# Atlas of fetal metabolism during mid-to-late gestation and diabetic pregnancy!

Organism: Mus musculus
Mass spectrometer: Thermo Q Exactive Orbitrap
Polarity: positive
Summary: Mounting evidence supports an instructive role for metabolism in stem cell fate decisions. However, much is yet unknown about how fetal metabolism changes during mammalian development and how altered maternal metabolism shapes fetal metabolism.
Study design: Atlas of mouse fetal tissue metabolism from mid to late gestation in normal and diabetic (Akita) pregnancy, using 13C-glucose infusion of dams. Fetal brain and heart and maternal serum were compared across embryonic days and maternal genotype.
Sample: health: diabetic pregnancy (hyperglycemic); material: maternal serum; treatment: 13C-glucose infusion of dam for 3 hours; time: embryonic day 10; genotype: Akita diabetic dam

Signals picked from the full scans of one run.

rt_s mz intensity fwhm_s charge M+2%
11 167.1537 3.3e4 34 - -
28 182.1647 4.9e3 38 - -
28 255.0681 3.9e3 27 - -
28 158.1727 3.8e3 34 - -
31 212.1735 4.1e4 31 - -
31 422.1819 5.1e3 31 - -
31 140.0701 4.7e3 48 - -
31 388.3400 4.2e3 31 - -
35 424.3612 4.6e3 31 - -
35 538.0098 4.2e3 24 - -
35 338.8824 4.2e3 58 - -
35 435.0374 4.1e3 34 - -
38 157.1694 4.4e4 58 - -
42 212.1252 3.6e4 24 - -
42 150.0755 4.5e3 24 - -
42 120.0806 4.3e3 41 - -
42 190.1431 4.0e3 41 - -
45 382.0386 5.0e3 62 - -
45 245.2102 4.1e3 20 - -
45 239.2361 3.9e3 21 - -
49 405.2211 5.8e3 34 - -
52 135.1164 4.9e3 17 - -
55 212.0525 1.6e4 34 - -
55 210.0714 4.9e3 48 - -
59 262.1228 6.2e3 58 - -
59 171.1045 5.2e3 31 - -
59 313.9818 5.0e3 58 - -
59 478.0262 4.2e3 58 - -
59 415.0294 4.1e3 27 - -
59 185.0915 4.1e3 27 - -
62 218.1014 5.8e3 62 - -
62 423.2468 5.2e3 41 - -
62 186.1061 4.8e3 38 - -
62 299.2566 4.1e3 41 - -
66 104.0425 8.1e3 68 - -
66 171.1197 7.2e3 31 - -
66 118.1000 5.6e3 24 - -
66 255.0679 5.1e3 17 - -
66 236.0803 4.7e3 38 - -
66 239.1279 4.4e3 58 - -
66 201.1477 4.4e3 41 - -
66 315.2515 4.2e3 24 - -
69 212.0116 5.6e4 30 - -
69 212.0744 1.5e4 44 - -
69 212.1171 1.3e4 51 - -
69 405.1974 1.0e4 68 - -
69 388.3399 5.0e3 17 - -
69 134.0807 5.0e3 41 - -
69 155.1172 5.0e3 27 - -
69 234.0638 4.9e3 31 - -
69 422.1819 4.5e3 17 - -
69 175.1071 4.3e3 20 - -
73 315.1568 7.4e4 61 1 -
73 212.0681 7.8e3 27 - -
73 202.0677 7.5e3 34 - -
73 244.2259 5.0e3 55 - -
79 212.1258 4.5e4 24 - -
85 344.4219 2.4e5 14 - -
88 405.2714 3.0e5 20 - -
88 379.2080 2.8e5 17 - -
88 463.7809 2.7e5 11 - -
88 72.8142 2.7e5 11 - -
88 324.4188 2.6e5 11 - -
88 126.0789 2.1e5 14 - -
91 322.1923 3.6e5 25 - -
91 902.5774 3.3e5 11 - -
91 832.5820 2.9e5 14 - -
91 479.3075 2.6e5 11 - -
91 350.5698 2.2e5 22 - -
94 394.3505 3.4e5 17 - -
94 297.3440 2.8e5 22 - -
94 85.1715 1.7e5 14 - -
96 341.3149 3.6e5 31 - -
96 140.3816 3.3e5 25 - -
96 667.9461 3.2e5 19 - -
96 404.2911 3.1e5 19 - -
96 296.2932 3.0e5 19 - -
96 561.3601 2.5e5 17 - -
96 105.0683 2.4e5 28 - -
96 526.4288 2.3e5 17 - -
99 279.2308 3.5e5 19 - -
99 149.1320 3.4e5 22 - -
99 179.1788 3.4e5 25 - -
99 319.2730 3.3e5 17 - -
99 315.2993 3.3e5 17 - -
99 121.1009 3.2e5 31 - -
99 352.3195 3.1e5 25 - -
99 70.8197 2.5e5 28 - -
99 408.3665 2.2e5 19 - -
99 141.1363 2.0e5 22 - -
102 430.2014 3.5e5 31 - -
102 563.6343 3.4e5 17 - -
102 97.1002 3.0e5 14 - -
102 297.2327 2.8e5 34 - -
102 163.1474 2.5e5 31 - -
102 123.1165 2.5e5 28 - -
102 135.1163 2.5e5 28 - -
102 191.1634 2.4e5 28 - -
102 474.2311 2.2e5 22 - -
105 417.1525 3.5e5 17 - -
